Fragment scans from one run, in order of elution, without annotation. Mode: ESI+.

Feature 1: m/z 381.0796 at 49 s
1) mz[70.0638]=21
2) mz[70.0939]=2
3) mz[123.9388]=9
4) mz[151.0384]=16
5) mz[155.1038]=14
6) mz[175.0734]=9
7) mz[201.0165]=6
8) mz[225.1635]=26
9) mz[225.2068]=1
10) mz[227.0711]=8
11) mz[249.1203]=12
12) mz[255.1042]=11
13) mz[256.7585]=4
14) mz[281.0143]=30
15) mz[281.0977]=3
16) mz[306.9827]=4
17) mz[315.2019]=10
18) mz[381.0799]=100

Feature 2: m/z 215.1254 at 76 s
1) mz[57.0335]=23
2) mz[96.9635]=2
3) mz[112.9921]=21
4) mz[169.0726]=6
5) mz[200.0828]=8
6) mz[215.1241]=100

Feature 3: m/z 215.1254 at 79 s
1) mz[56.0510]=4
2) mz[97.9611]=4
3) mz[113.9640]=7
4) mz[169.1365]=6
5) mz[215.1252]=100

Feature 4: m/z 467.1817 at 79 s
1) mz[40.9987]=35
2) mz[84.9102]=36
3) mz[120.0804]=58
4) mz[186.1213]=33
5) mz[203.0513]=100
6) mz[213.1188]=47
7) mz[217.1189]=38
8) mz[290.0401]=36
9) mz[329.0828]=54
10) mz[351.1064]=36
11) mz[361.1610]=30
12) mz[378.1675]=34
13) mz[379.1775]=26
14) mz[405.1905]=43
15) mz[407.1328]=46
16) mz[408.0602]=44
17) mz[421.1821]=64
18) mz[467.1884]=44

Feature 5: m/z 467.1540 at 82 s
1) mz[81.0333]=51
2) mz[97.0274]=45
3) mz[97.0633]=77
4) mz[98.0580]=65
5) mz[101.0716]=54
6) mz[103.0394]=83
7) mz[105.0426]=87
8) mz[120.0785]=100
9) mz[160.1225]=49
10) mz[168.0878]=79
11) mz[171.1188]=77
12) mz[223.1531]=50
13) mz[241.1178]=43
14) mz[245.0783]=40
15) mz[405.1839]=85
16) mz[408.1383]=57
17) mz[421.1512]=57
18) mz[467.1534]=44

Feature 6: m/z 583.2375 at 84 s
1) mz[41.0368]=1
2) mz[115.0371]=1
3) mz[133.0599]=2
4) mz[215.1381]=1
5) mz[333.0826]=1
6) mz[335.0891]=1
7) mz[385.0862]=1
8) mz[402.1619]=1
9) mz[483.7557]=1
10) mz[484.2068]=1
11) mz[494.2148]=4
12) mz[495.2205]=3
13) mz[497.1699]=1
14) mz[521.2369]=14
15) mz[537.2310]=3
16) mz[541.0694]=1
17) mz[565.2237]=11
18) mz[583.2372]=100

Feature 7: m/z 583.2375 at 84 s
1) mz[95.0847]=3
2) mz[171.0238]=3
3) mz[173.0410]=4
4) mz[185.0399]=4
5) mz[203.0517]=4
6) mz[229.0660]=3
7) mz[333.0770]=15
8) mz[335.0959]=22
9) mz[347.0943]=8
10) mz[389.1917]=8
11) mz[405.1855]=6
12) mz[494.2111]=31
13) mz[495.2207]=8
14) mz[521.2358]=100
15) mz[522.2396]=6
16) mz[537.2318]=60
17) mz[565.2267]=7
18) mz[583.2372]=7

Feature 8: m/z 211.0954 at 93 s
1) mz[43.0734]=9
2) mz[65.1718]=12
3) mz[65.5668]=30
4) mz[84.0802]=100
5) mz[84.1136]=7
6) mz[84.1383]=4
7) mz[147.4528]=19
8) mz[181.1000]=60

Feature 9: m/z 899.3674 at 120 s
1) mz[83.0095]=1
2) mz[111.0045]=2
3) mz[301.1036]=11
4) mz[361.1235]=5
5) mz[401.1532]=1
6) mz[461.1778]=100
7) mz[461.2852]=2
8) mz[461.3140]=1
9) mz[462.1827]=2
10) mz[462.2214]=1
11) mz[521.2383]=1
12) mz[680.7739]=1
13) mz[899.3685]=25

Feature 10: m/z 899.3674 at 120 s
1) mz[111.0043]=18
2) mz[128.0615]=4
3) mz[169.0109]=4
4) mz[173.0962]=3
5) mz[195.0781]=21
6) mz[212.0772]=3
7) mz[213.0882]=100
8) mz[213.1470]=3
9) mz[251.1253]=4
10) mz[257.1143]=17
11) mz[261.2196]=3
12) mz[283.0946]=4
13) mz[301.1047]=74
14) mz[302.1074]=4
15) mz[349.1618]=4
16) mz[361.1286]=5
17) mz[461.1779]=8
18) mz[519.2345]=3

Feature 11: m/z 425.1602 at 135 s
1) mz[43.0178]=1
2) mz[147.0806]=1
3) mz[161.0949]=1
4) mz[189.0917]=1
5) mz[231.1014]=1
6) mz[233.0818]=1
7) mz[241.0852]=1
8) mz[249.1118]=1
9) mz[251.0910]=1
10) mz[259.0961]=1
11) mz[277.1070]=7
12) mz[295.1172]=1
13) mz[321.1456]=12
14) mz[365.1596]=2
15) mz[381.1673]=60
16) mz[382.1706]=3
17) mz[425.1573]=100

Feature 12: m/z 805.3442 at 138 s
1) mz[237.1273]=4
2) mz[265.1221]=5
3) mz[267.1380]=6
4) mz[269.1536]=2
5) mz[283.1329]=7
6) mz[285.1482]=14
7) mz[297.1490]=9
8) mz[299.1638]=6
9) mz[311.1277]=36
10) mz[315.1595]=9
11) mz[325.1438]=6
12) mz[343.1545]=44
13) mz[371.1489]=100
14) mz[372.1519]=2
15) mz[375.1809]=4
16) mz[403.1756]=51
17) mz[404.1786]=2
18) mz[745.3220]=2

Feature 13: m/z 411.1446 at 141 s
1) mz[74.9731]=19
2) mz[93.0682]=10
3) mz[147.1181]=11
4) mz[177.0543]=6
5) mz[194.0329]=10
6) mz[226.0572]=8
7) mz[227.0675]=100
8) mz[232.0875]=4
9) mz[238.0584]=25
10) mz[267.0614]=4
11) mz[271.0531]=21
12) mz[278.1328]=6
13) mz[297.0732]=15
14) mz[298.9262]=7
15) mz[299.0883]=44
16) mz[306.1205]=6
17) mz[323.1282]=4
18) mz[367.1514]=9

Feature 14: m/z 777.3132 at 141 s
1) mz[209.0964]=4
2) mz[223.1114]=3
3) mz[225.1275]=5
4) mz[251.1065]=4
5) mz[269.1168]=14
6) mz[283.1321]=29
7) mz[285.1474]=5
8) mz[297.1113]=4
9) mz[301.1434]=5
10) mz[311.1277]=18
11) mz[315.1227]=5
12) mz[329.1381]=21
13) mz[343.1544]=7
14) mz[357.1335]=100
15) mz[357.2289]=3
16) mz[358.1354]=3
17) mz[361.1637]=9
18) mz[389.1594]=30

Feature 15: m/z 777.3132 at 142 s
1) mz[183.1171]=21
2) mz[195.1164]=14
3) mz[197.1321]=17
4) mz[209.0950]=19
5) mz[223.1118]=26
6) mz[225.1278]=18
7) mz[241.1218]=19
8) mz[251.1068]=25
9) mz[253.1228]=14
10) mz[255.1016]=15
11) mz[255.1372]=17
12) mz[269.1169]=96
13) mz[283.1328]=100
14) mz[297.1115]=19
15) mz[311.1281]=20
16) mz[315.1230]=24
17) mz[329.1381]=25
18) mz[357.1326]=26

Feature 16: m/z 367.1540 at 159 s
1) mz[55.0548]=7
2) mz[55.0693]=2
3) mz[127.0056]=7
4) mz[137.0598]=3
5) mz[171.0824]=3
6) mz[227.0220]=7
7) mz[279.1720]=9
8) mz[293.3658]=2
9) mz[295.1666]=100
10) mz[295.2302]=3
11) mz[296.1684]=10
12) mz[296.2801]=3
13) mz[297.6788]=2
14) mz[308.2663]=2
15) mz[323.1614]=78
16) mz[323.2656]=2
17) mz[355.1213]=5
18) mz[367.1514]=58

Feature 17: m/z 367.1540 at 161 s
1) mz[71.0473]=2
2) mz[131.0721]=2
3) mz[149.1313]=1
4) mz[215.0261]=2
5) mz[227.0209]=1
6) mz[231.0255]=1
7) mz[246.0786]=1
8) mz[252.0791]=2
9) mz[278.1064]=2
10) mz[279.1729]=5
11) mz[295.1660]=19
12) mz[296.1707]=4
13) mz[313.1074]=2
14) mz[323.1611]=39
15) mz[323.2493]=1
16) mz[324.1622]=2
17) mz[349.1268]=3
18) mz[367.1508]=100

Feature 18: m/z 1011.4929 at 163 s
1) mz[111.0414]=2
2) mz[179.0828]=1
3) mz[249.0883]=2
4) mz[267.1351]=1
5) mz[327.1572]=13
6) mz[355.1515]=4
7) mz[415.1725]=3
8) mz[517.2413]=100
9) mz[518.2441]=4
10) mz[1011.4913]=20

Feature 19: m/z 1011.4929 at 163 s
1) mz[83.0102]=3
2) mz[111.0050]=2
3) mz[111.0418]=14
4) mz[157.0999]=2
5) mz[179.0830]=12
6) mz[239.1044]=2
7) mz[249.0889]=18
8) mz[267.0992]=9
9) mz[267.1353]=9
10) mz[327.1565]=100
11) mz[328.1603]=4
12) mz[355.1521]=22
13) mz[415.1726]=10
14) mz[517.2407]=98
15) mz[518.2445]=3

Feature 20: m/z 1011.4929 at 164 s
1) mz[83.0101]=37
2) mz[111.0050]=8
3) mz[111.0411]=91
4) mz[157.1009]=29
5) mz[179.0834]=61
6) mz[179.1488]=2
7) mz[180.0861]=2
8) mz[223.1084]=3
9) mz[239.1040]=10
10) mz[249.0885]=100
11) mz[250.0916]=2
12) mz[267.0989]=17
13) mz[267.1346]=10
14) mz[327.1571]=60
15) mz[327.2495]=2
16) mz[328.1596]=3
17) mz[355.1511]=13
18) mz[415.1716]=5

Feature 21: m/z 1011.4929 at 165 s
1) mz[83.0096]=3
2) mz[111.0041]=2
3) mz[111.0410]=17
4) mz[157.1002]=1
5) mz[179.0827]=13
6) mz[239.1042]=2
7) mz[249.0886]=17
8) mz[267.0987]=8
9) mz[267.1346]=8
10) mz[327.1564]=100
11) mz[328.1591]=3
12) mz[355.1515]=20
13) mz[415.1720]=8
14) mz[517.2405]=98
15) mz[518.2444]=3

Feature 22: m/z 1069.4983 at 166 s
1) mz[327.1552]=3
2) mz[517.2405]=36
3) mz[518.2433]=1
4) mz[575.2460]=100
5) mz[576.2487]=4
6) mz[1069.4971]=19

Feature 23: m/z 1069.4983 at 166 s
1) mz[111.0410]=2
2) mz[179.0823]=2
3) mz[249.0883]=2
4) mz[267.0996]=2
5) mz[327.1563]=12
6) mz[355.1510]=3
7) mz[415.1729]=1
8) mz[515.2250]=1
9) mz[517.2404]=17
10) mz[575.2460]=100
11) mz[576.2493]=4

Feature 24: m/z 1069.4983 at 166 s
1) mz[83.0095]=5
2) mz[111.0411]=11
3) mz[157.1003]=5
4) mz[179.0826]=12
5) mz[239.1024]=3
6) mz[249.0882]=13
7) mz[255.0974]=3
8) mz[267.0990]=3
9) mz[277.1064]=3
10) mz[299.0890]=5
11) mz[317.0982]=4
12) mz[327.1565]=18
13) mz[371.1826]=3
14) mz[415.1726]=14
15) mz[475.1931]=11
16) mz[515.2247]=19
17) mz[575.2462]=100
18) mz[576.2513]=3

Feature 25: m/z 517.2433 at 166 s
1) mz[83.0100]=36
2) mz[111.0051]=8
3) mz[111.0417]=75
4) mz[111.0952]=3
5) mz[142.0776]=3
6) mz[157.1013]=48
7) mz[157.1625]=2
8) mz[158.1039]=2
9) mz[179.0834]=55
10) mz[179.1496]=2
11) mz[239.1046]=3
12) mz[245.1172]=2
13) mz[249.0887]=100
14) mz[250.0922]=4
15) mz[267.0995]=10
16) mz[267.1338]=3
17) mz[327.1571]=12
18) mz[355.1518]=13

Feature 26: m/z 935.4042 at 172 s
1) mz[83.0098]=2
2) mz[111.0044]=2
3) mz[123.0416]=39
4) mz[157.1010]=2
5) mz[179.0829]=9
6) mz[239.1041]=3
7) mz[249.0888]=24
8) mz[267.0994]=13
9) mz[279.1354]=8
10) mz[291.1229]=2
11) mz[329.0999]=2
12) mz[339.1569]=100
13) mz[340.1588]=3
14) mz[367.1516]=22
15) mz[427.1715]=7
16) mz[429.1518]=36
17) mz[529.2407]=51
18) mz[529.3542]=2

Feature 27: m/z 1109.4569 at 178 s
1) mz[515.1887]=100
2) mz[515.3178]=26
3) mz[516.1912]=4
4) mz[617.2562]=15
5) mz[1109.4530]=8

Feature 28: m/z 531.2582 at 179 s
1) mz[83.0098]=36
2) mz[83.0468]=2
3) mz[111.0044]=8
4) mz[125.0573]=92
5) mz[125.1120]=3
6) mz[142.0770]=3
7) mz[157.1007]=53
8) mz[157.1634]=2
9) mz[158.1045]=2
10) mz[179.0830]=41
11) mz[239.1037]=2
12) mz[249.0888]=100
13) mz[249.1674]=3
14) mz[250.0925]=3
15) mz[267.0993]=11
16) mz[281.1519]=6
17) mz[341.1717]=18
18) mz[369.1671]=13

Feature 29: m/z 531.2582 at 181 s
1) mz[83.0098]=10
2) mz[111.0050]=3
3) mz[125.0570]=53
4) mz[157.1009]=7
5) mz[179.0828]=21
6) mz[239.1037]=4
7) mz[249.0885]=49
8) mz[250.0915]=1
9) mz[267.0992]=14
10) mz[281.1514]=9
11) mz[341.1723]=100
12) mz[342.1754]=3
13) mz[369.1669]=11
14) mz[429.1882]=5
15) mz[531.2564]=13

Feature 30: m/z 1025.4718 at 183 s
1) mz[55.0536]=4
2) mz[83.0089]=4
3) mz[83.0488]=30
4) mz[125.0574]=9
5) mz[157.1016]=5
6) mz[159.1024]=5
7) mz[181.0836]=100
8) mz[215.0688]=3
9) mz[227.0877]=4
10) mz[249.0890]=9
11) mz[291.1234]=36
12) mz[341.1729]=5
13) mz[417.1523]=27
14) mz[430.1548]=6
15) mz[517.2044]=58
16) mz[518.2072]=6
17) mz[530.2086]=5
18) mz[531.2119]=3

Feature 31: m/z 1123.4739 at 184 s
1) mz[55.0538]=2
2) mz[83.0489]=28
3) mz[159.1010]=3
4) mz[181.0834]=96
5) mz[189.0898]=2
6) mz[227.0885]=4
7) mz[231.1002]=3
8) mz[291.1227]=28
9) mz[292.1252]=2
10) mz[293.1140]=2
11) mz[369.1304]=2
12) mz[417.1518]=31
13) mz[418.1537]=2
14) mz[469.1825]=7
15) mz[517.2037]=100
16) mz[518.2067]=5
17) mz[569.2360]=5
18) mz[629.2564]=32

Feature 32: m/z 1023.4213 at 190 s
1) mz[83.0485]=44
2) mz[181.0468]=6
3) mz[181.0828]=36
4) mz[193.0831]=100
5) mz[193.1338]=4
6) mz[194.0850]=2
7) mz[195.0987]=5
8) mz[227.0904]=2
9) mz[239.0880]=8
10) mz[291.1226]=31
11) mz[417.1125]=2
12) mz[417.1548]=13
13) mz[429.1522]=45
14) mz[517.1682]=5
15) mz[517.2042]=25
16) mz[518.2089]=2
17) mz[529.2039]=61
18) mz[530.2103]=6

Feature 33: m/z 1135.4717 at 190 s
1) mz[83.0487]=28
2) mz[171.1007]=10
3) mz[193.0827]=97
4) mz[193.1532]=2
5) mz[209.0805]=3
6) mz[237.0760]=3
7) mz[239.0873]=4
8) mz[291.1236]=29
9) mz[309.0996]=3
10) mz[313.1021]=2
11) mz[408.1677]=3
12) mz[429.1511]=25
13) mz[469.1844]=2
14) mz[529.2047]=100
15) mz[529.2917]=3
16) mz[530.2056]=3
17) mz[569.2383]=2
18) mz[629.2565]=15

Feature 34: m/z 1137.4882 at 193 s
1) mz[55.0538]=1
2) mz[83.0489]=22
3) mz[171.1013]=1
4) mz[193.0829]=83
5) mz[193.1543]=3
6) mz[194.0880]=1
7) mz[239.0890]=6
8) mz[291.1230]=27
9) mz[387.1428]=1
10) mz[429.1518]=28
11) mz[430.1552]=1
12) mz[471.1986]=4
13) mz[529.2044]=100
14) mz[530.2087]=4
15) mz[531.2195]=1
16) mz[571.2509]=3
17) mz[631.2728]=13

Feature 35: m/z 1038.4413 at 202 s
1) mz[529.2054]=59
2) mz[530.2090]=61
3) mz[531.2213]=100
4) mz[532.2245]=62
5) mz[533.2247]=1
6) mz[1038.4398]=8

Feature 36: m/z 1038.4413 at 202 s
1) mz[83.0489]=55
2) mz[84.0519]=5
3) mz[193.0833]=68
4) mz[194.0870]=13
5) mz[195.0993]=100
6) mz[196.1025]=11
7) mz[239.0895]=3
8) mz[241.1045]=5
9) mz[291.1231]=39
10) mz[292.1267]=11
11) mz[429.1531]=16
12) mz[430.1561]=10
13) mz[431.1685]=25
14) mz[432.1721]=9
15) mz[529.2054]=24
16) mz[530.2092]=23
17) mz[531.2209]=55
18) mz[532.2245]=25

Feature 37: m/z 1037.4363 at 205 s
1) mz[55.0537]=3
2) mz[57.0693]=3
3) mz[83.0488]=51
4) mz[171.1009]=2
5) mz[173.1171]=6
6) mz[193.0834]=80
7) mz[193.1527]=2
8) mz[195.0989]=100
9) mz[239.0878]=5
10) mz[241.1042]=5
11) mz[291.1223]=46
12) mz[292.1268]=2
13) mz[429.1512]=32
14) mz[431.1672]=25
15) mz[529.2047]=53
16) mz[530.2086]=4
17) mz[531.2197]=53
18) mz[532.2243]=2

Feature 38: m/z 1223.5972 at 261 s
1) mz[83.0484]=14
2) mz[127.1120]=3
3) mz[237.0867]=3
4) mz[237.1450]=46
5) mz[253.0878]=2
6) mz[283.1516]=1
7) mz[291.1223]=24
8) mz[371.1435]=2
9) mz[387.1441]=2
10) mz[469.1819]=2
11) mz[473.2144]=17
12) mz[573.1976]=2
13) mz[573.2665]=100
14) mz[573.3864]=2
15) mz[574.2703]=4
16) mz[613.3007]=3
17) mz[673.3193]=17
18) mz[674.3200]=2

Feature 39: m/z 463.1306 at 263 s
1) mz[73.0465]=14
2) mz[147.0646]=1
3) mz[149.0446]=15
4) mz[207.0322]=29
5) mz[207.1039]=1
6) mz[223.0635]=77
7) mz[224.0645]=2
8) mz[265.0200]=2
9) mz[266.9992]=14
10) mz[281.0515]=100
11) mz[282.0517]=5
12) mz[297.0826]=4
13) mz[341.0177]=5
14) mz[355.0707]=24
15) mz[356.0705]=2

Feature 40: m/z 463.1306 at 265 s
1) mz[149.0448]=27
2) mz[167.0549]=4
3) mz[207.0317]=8
4) mz[223.0635]=100
5) mz[224.0645]=3
6) mz[266.9982]=2
7) mz[281.0513]=73
8) mz[281.1335]=2
9) mz[282.0532]=2
10) mz[297.0828]=65
11) mz[297.1674]=2
12) mz[298.0827]=3
13) mz[341.0178]=5
14) mz[355.0700]=32
15) mz[356.0699]=2
16) mz[371.1014]=35
17) mz[429.0887]=8
18) mz[445.1199]=2

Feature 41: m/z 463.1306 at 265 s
1) mz[73.0465]=13
2) mz[147.0644]=1
3) mz[149.0446]=14
4) mz[207.0323]=25
5) mz[223.0638]=74
6) mz[224.0645]=2
7) mz[248.9874]=1
8) mz[265.0201]=2
9) mz[266.9991]=15
10) mz[281.0513]=100
11) mz[282.0525]=5
12) mz[297.0820]=4
13) mz[341.0176]=6
14) mz[355.0699]=19
15) mz[356.0717]=1

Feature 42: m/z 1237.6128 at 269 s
1) mz[573.2676]=100
2) mz[574.2706]=4
3) mz[687.3350]=26
4) mz[688.3373]=2
5) mz[1237.6127]=30

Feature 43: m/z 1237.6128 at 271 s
1) mz[573.2672]=100
2) mz[573.3868]=2
3) mz[573.4150]=1
4) mz[574.2675]=4
5) mz[687.3335]=30
6) mz[688.3380]=1
7) mz[1237.6107]=31

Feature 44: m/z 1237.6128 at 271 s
1) mz[83.0492]=23
2) mz[237.1453]=65
3) mz[243.1605]=3
4) mz[283.1503]=11
5) mz[289.1042]=2
6) mz[291.1218]=20
7) mz[461.2000]=2
8) mz[469.1819]=3
9) mz[473.2141]=12
10) mz[483.1969]=2
11) mz[527.2607]=4
12) mz[573.2661]=100
13) mz[573.4293]=2
14) mz[574.2704]=5
15) mz[587.2874]=2
16) mz[627.3121]=5
17) mz[687.3346]=34
18) mz[688.3333]=3

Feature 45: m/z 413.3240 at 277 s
1) mz[53.0374]=32
2) mz[55.0176]=46
3) mz[55.0535]=4
4) mz[56.9626]=14
5) mz[413.3195]=100

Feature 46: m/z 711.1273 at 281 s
1) mz[134.9819]=1
2) mz[259.0969]=2
3) mz[383.1829]=1
4) mz[594.9410]=1
5) mz[598.9728]=1
6) mz[599.5038]=20
7) mz[599.6176]=1
8) mz[600.0115]=1
9) mz[600.0394]=1
10) mz[600.4443]=1
11) mz[613.4047]=1
12) mz[613.4782]=1
13) mz[679.4608]=1
14) mz[693.1088]=2
15) mz[693.5103]=1
16) mz[704.2556]=2
17) mz[706.8719]=1
18) mz[711.1259]=100

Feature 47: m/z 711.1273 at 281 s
1) mz[130.0876]=3
2) mz[134.9838]=4
3) mz[199.0731]=2
4) mz[263.2333]=1
5) mz[337.2768]=2
6) mz[339.1906]=1
7) mz[495.1970]=1
8) mz[516.1360]=1
9) mz[598.4888]=3
10) mz[599.5021]=33
11) mz[599.9471]=1
12) mz[600.0659]=1
13) mz[601.8249]=1
14) mz[613.4796]=3
15) mz[642.0829]=1
16) mz[693.4468]=1
17) mz[706.9238]=1
18) mz[711.1272]=100

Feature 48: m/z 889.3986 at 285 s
1) mz[83.0478]=100
2) mz[193.0823]=96
3) mz[245.0415]=17
4) mz[246.0485]=86
5) mz[285.0701]=9
6) mz[291.1212]=32
7) mz[301.1044]=16
8) mz[347.1108]=9
9) mz[382.1737]=51
10) mz[429.1508]=66
11) mz[481.2195]=9
12) mz[483.2343]=43
13) mz[484.2368]=10
14) mz[529.2004]=34
15) mz[553.2822]=10
16) mz[652.2099]=10
17) mz[789.3417]=11
18) mz[889.3979]=31

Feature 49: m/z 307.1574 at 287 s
1) mz[108.0801]=13
2) mz[108.0995]=2
3) mz[109.0648]=5
4) mz[133.0115]=2
5) mz[149.0452]=8
6) mz[176.0484]=9
7) mz[176.9847]=30
8) mz[177.2205]=3
9) mz[177.7911]=2
10) mz[177.9851]=3
11) mz[178.9993]=33
12) mz[191.0017]=22
13) mz[192.0697]=5
14) mz[193.0164]=100
15) mz[193.0679]=3
16) mz[193.0875]=3
17) mz[194.8864]=7
18) mz[196.1379]=4

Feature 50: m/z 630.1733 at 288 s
1) mz[223.0617]=20
2) mz[225.0421]=17
3) mz[281.0493]=46
4) mz[283.0310]=5
5) mz[297.0812]=36
6) mz[299.0626]=16
7) mz[341.0192]=6
8) mz[355.0698]=100
9) mz[356.0723]=5
10) mz[367.0910]=5
11) mz[371.1014]=68
12) mz[373.0786]=19
13) mz[391.0895]=8
14) mz[429.0896]=23
15) mz[447.0974]=13
16) mz[505.0852]=6
17) mz[586.9354]=6
18) mz[595.1340]=18

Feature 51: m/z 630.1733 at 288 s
1) mz[71.0843]=11
2) mz[73.0462]=100
3) mz[147.0651]=35
4) mz[148.0611]=6
5) mz[189.0882]=5
6) mz[207.0313]=78
7) mz[223.0629]=19
8) mz[266.9988]=73
9) mz[267.9968]=13
10) mz[281.0503]=94
11) mz[282.0542]=7
12) mz[296.1959]=7
13) mz[339.0394]=9
14) mz[341.0160]=53
15) mz[342.0154]=8
16) mz[355.0691]=90
17) mz[356.0746]=12
18) mz[429.0873]=5

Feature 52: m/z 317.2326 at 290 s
1) mz[57.0707]=27
2) mz[71.0835]=7
3) mz[81.0693]=7
4) mz[84.0900]=8
5) mz[92.9825]=16
6) mz[97.0929]=8
7) mz[111.1065]=8
8) mz[125.1308]=11
9) mz[139.1113]=4
10) mz[147.1099]=5
11) mz[149.0451]=100
12) mz[150.0488]=6
13) mz[163.1492]=6
14) mz[165.0360]=5
15) mz[205.1078]=15
16) mz[207.2002]=5
17) mz[224.2088]=7
18) mz[225.2132]=4

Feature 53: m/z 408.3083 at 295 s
1) mz[81.0178]=32
2) mz[94.0248]=7
3) mz[109.0504]=4
4) mz[123.0640]=5
5) mz[136.0715]=6
6) mz[178.1189]=4
7) mz[186.2215]=25
8) mz[187.2246]=27
9) mz[192.1358]=4
10) mz[206.1513]=8
11) mz[220.1647]=9
12) mz[221.1745]=100
13) mz[248.1615]=5
14) mz[250.1772]=73
15) mz[266.1715]=21
16) mz[362.3021]=13
17) mz[367.1513]=19
18) mz[406.2910]=16

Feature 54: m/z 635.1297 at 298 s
1) mz[85.1020]=43
2) mz[85.1193]=8
3) mz[163.1447]=13
4) mz[255.1170]=4
5) mz[635.1284]=100

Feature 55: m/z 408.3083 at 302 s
1) mz[45.0330]=7
2) mz[67.0035]=7
3) mz[81.0183]=29
4) mz[81.0707]=8
5) mz[83.0484]=13
6) mz[164.1031]=5
7) mz[186.2212]=34
8) mz[187.2250]=50
9) mz[192.1358]=10
10) mz[195.1242]=15
11) mz[206.1508]=25
12) mz[220.1693]=8
13) mz[221.1758]=95
14) mz[222.1799]=10
15) mz[250.1778]=100
16) mz[266.1712]=19
17) mz[274.1491]=6
18) mz[367.1534]=37

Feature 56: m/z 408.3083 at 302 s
1) mz[81.0184]=100
2) mz[83.0478]=4
3) mz[84.0517]=6
4) mz[85.0648]=6
5) mz[94.0262]=18
6) mz[108.0419]=5
7) mz[150.0881]=9
8) mz[151.0977]=4
9) mz[178.1202]=7
10) mz[186.2215]=75
11) mz[187.2260]=67
12) mz[192.1342]=5
13) mz[195.1226]=4
14) mz[206.1512]=28
15) mz[220.1638]=5
16) mz[250.1781]=32
17) mz[266.1730]=5
18) mz[323.1640]=22

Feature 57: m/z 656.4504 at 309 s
1) mz[133.0642]=2
2) mz[150.0632]=4
3) mz[160.0838]=2
4) mz[230.1145]=3
5) mz[247.1303]=91
6) mz[248.1342]=7
7) mz[275.1290]=2
8) mz[275.1587]=2
9) mz[276.2695]=2
10) mz[300.1565]=3
11) mz[318.1685]=7
12) mz[370.1949]=3
13) mz[524.3744]=2
14) mz[538.3860]=21
15) mz[568.3974]=100
16) mz[568.4852]=3
17) mz[569.4000]=5
18) mz[656.4504]=15

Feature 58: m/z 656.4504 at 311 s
1) mz[71.0871]=3
2) mz[74.0457]=3
3) mz[82.9453]=2
4) mz[107.0473]=10
5) mz[147.0801]=3
6) mz[163.0734]=5
7) mz[187.1086]=3
8) mz[222.0803]=2
9) mz[230.1137]=3
10) mz[247.1309]=100
11) mz[247.1894]=3
12) mz[274.1382]=9
13) mz[309.1756]=3
14) mz[538.3890]=22
15) mz[568.3982]=92
16) mz[568.5206]=3
17) mz[569.3999]=6
18) mz[656.4513]=6

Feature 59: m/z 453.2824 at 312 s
1) mz[43.0171]=100
2) mz[44.0727]=21
3) mz[89.0661]=29
4) mz[121.0644]=31
5) mz[386.0661]=11

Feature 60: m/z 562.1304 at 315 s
1) mz[57.0689]=34
2) mz[103.9541]=9
3) mz[210.9202]=6
4) mz[253.8340]=2
5) mz[274.7775]=1
6) mz[275.1588]=3
7) mz[290.1424]=8
8) mz[290.1733]=2
9) mz[477.1534]=2
10) mz[488.5876]=1
11) mz[494.2731]=6
12) mz[530.5234]=2
13) mz[562.1309]=100

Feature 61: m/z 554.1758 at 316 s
1) mz[73.0464]=13
2) mz[147.0651]=2
3) mz[207.0329]=4
4) mz[223.0633]=42
5) mz[223.1380]=1
6) mz[224.0633]=3
7) mz[266.9984]=13
8) mz[281.0507]=27
9) mz[282.0513]=3
10) mz[297.0820]=8
11) mz[341.0165]=3
12) mz[355.0697]=100
13) mz[356.0696]=7
14) mz[371.1007]=47
15) mz[372.1017]=4
16) mz[415.0359]=2
17) mz[429.0867]=3
18) mz[445.1212]=2

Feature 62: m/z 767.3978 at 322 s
1) mz[186.2209]=2
2) mz[195.0031]=2
3) mz[197.1331]=2
4) mz[321.1461]=4
5) mz[325.2355]=5
6) mz[365.2308]=12
7) mz[366.2319]=2
8) mz[381.1669]=45
9) mz[382.1697]=2
10) mz[443.1677]=100
11) mz[443.2686]=2
12) mz[443.3960]=2
13) mz[444.1716]=5
14) mz[599.1042]=3
15) mz[663.4145]=2
16) mz[691.4109]=2
17) mz[723.4127]=2
18) mz[767.3982]=30

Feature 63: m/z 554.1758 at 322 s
1) mz[46.0649]=3
2) mz[73.0455]=11
3) mz[133.0854]=4
4) mz[147.0644]=2
5) mz[221.0829]=3
6) mz[223.0633]=56
7) mz[266.9987]=11
8) mz[281.0519]=30
9) mz[297.0813]=10
10) mz[341.0147]=6
11) mz[355.0702]=100
12) mz[355.1659]=3
13) mz[356.0736]=7
14) mz[371.1014]=40
15) mz[372.0981]=3
16) mz[407.1315]=4
17) mz[456.3717]=3
18) mz[509.3992]=2

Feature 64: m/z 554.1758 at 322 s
1) mz[46.0643]=4
2) mz[57.0697]=9
3) mz[73.0472]=80
4) mz[75.0302]=5
5) mz[147.0651]=13
6) mz[205.0164]=9
7) mz[207.0325]=100
8) mz[208.0323]=25
9) mz[223.0652]=19
10) mz[249.9929]=6
11) mz[251.9668]=8
12) mz[265.0208]=9
13) mz[266.9974]=51
14) mz[268.0008]=5
15) mz[281.0505]=64
16) mz[283.2625]=6
17) mz[316.3203]=7
18) mz[355.0725]=17

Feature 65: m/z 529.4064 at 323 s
1) mz[83.0484]=5
2) mz[193.0843]=23
3) mz[193.1528]=1
4) mz[194.1849]=1
5) mz[239.0899]=2
6) mz[277.2773]=1
7) mz[291.1229]=2
8) mz[291.3579]=1
9) mz[291.9597]=1
10) mz[339.1512]=2
11) mz[407.1651]=2
12) mz[429.1530]=1
13) mz[489.2986]=1
14) mz[529.4086]=100

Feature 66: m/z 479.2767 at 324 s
1) mz[45.0329]=67
2) mz[143.0868]=71
3) mz[143.1405]=3
4) mz[143.1785]=1
5) mz[176.0195]=14
6) mz[201.2297]=5
7) mz[236.1600]=16
8) mz[321.1463]=100
9) mz[479.2698]=19

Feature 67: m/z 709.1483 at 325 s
1) mz[186.2184]=1
2) mz[233.1741]=1
3) mz[243.1201]=1
4) mz[243.2126]=1
5) mz[347.2248]=1
6) mz[356.0686]=1
7) mz[467.3731]=1
8) mz[512.3207]=1
9) mz[547.3945]=1
10) mz[597.4880]=3
11) mz[646.5017]=1
12) mz[709.1484]=100

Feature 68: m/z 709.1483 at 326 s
1) mz[134.9810]=1
2) mz[336.9269]=1
3) mz[357.0672]=1
4) mz[424.7775]=1
5) mz[575.4987]=3
6) mz[597.4877]=9
7) mz[611.4964]=1
8) mz[704.8811]=1
9) mz[705.3093]=1
10) mz[709.1492]=100

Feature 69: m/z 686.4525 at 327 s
1) mz[85.0014]=1
2) mz[85.0990]=1
3) mz[86.1050]=2
4) mz[86.1147]=1
5) mz[131.0869]=1
6) mz[135.1146]=4
7) mz[157.1202]=3
8) mz[249.1423]=1
9) mz[251.1255]=1
10) mz[288.2675]=2
11) mz[383.0980]=2
12) mz[558.4144]=1
13) mz[572.8688]=1
14) mz[598.4430]=3
15) mz[601.0844]=1
16) mz[613.3965]=2
17) mz[668.4498]=1
18) mz[686.4510]=100

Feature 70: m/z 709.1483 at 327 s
1) mz[115.0754]=1
2) mz[401.2440]=1
3) mz[597.4872]=1
4) mz[709.1487]=100

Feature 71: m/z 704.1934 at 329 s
1) mz[167.0546]=7
2) mz[223.0639]=40
3) mz[225.0415]=6
4) mz[281.0516]=26
5) mz[297.0853]=16
6) mz[299.0605]=30
7) mz[355.0694]=46
8) mz[371.1012]=100
9) mz[372.1015]=6
10) mz[373.0797]=8
11) mz[429.0887]=34
12) mz[445.1195]=27
13) mz[447.1004]=36
14) mz[521.1312]=5
15) mz[575.5029]=16
16) mz[586.4477]=5
17) mz[669.1525]=13
18) mz[704.1932]=12

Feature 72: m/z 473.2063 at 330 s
1) mz[73.0472]=2
2) mz[134.9810]=3
3) mz[149.0445]=5
4) mz[177.0757]=7
5) mz[179.0008]=11
6) mz[193.0166]=38
7) mz[194.0147]=3
8) mz[207.0319]=3
9) mz[223.0628]=5
10) mz[233.1377]=5
11) mz[235.0628]=4
12) mz[251.0933]=4
13) mz[253.0195]=5
14) mz[281.0509]=15
15) mz[307.1581]=100
16) mz[308.1609]=5
17) mz[328.0371]=2
18) mz[339.2910]=3

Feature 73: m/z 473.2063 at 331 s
1) mz[81.0691]=4
2) mz[134.9802]=6
3) mz[149.0438]=4
4) mz[177.0745]=5
5) mz[179.0001]=9
6) mz[193.0161]=53
7) mz[194.0141]=4
8) mz[207.0340]=5
9) mz[223.0620]=6
10) mz[233.1393]=4
11) mz[251.0938]=8
12) mz[252.0970]=4
13) mz[267.0361]=4
14) mz[281.0511]=30
15) mz[307.1573]=100
16) mz[308.1581]=14
17) mz[339.2894]=3
18) mz[383.1017]=6

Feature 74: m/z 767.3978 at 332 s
1) mz[195.0015]=1
2) mz[355.1887]=1
3) mz[399.1749]=3
4) mz[509.4069]=1
5) mz[701.4099]=1
6) mz[719.6227]=1
7) mz[723.4083]=22
8) mz[723.6159]=1
9) mz[724.4106]=1
10) mz[749.4237]=2
11) mz[762.3439]=1
12) mz[763.7469]=1
13) mz[767.3974]=100

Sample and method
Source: Thapsia garganica
Preparation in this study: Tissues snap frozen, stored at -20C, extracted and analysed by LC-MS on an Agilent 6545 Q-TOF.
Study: Thapsia Chemical Defense
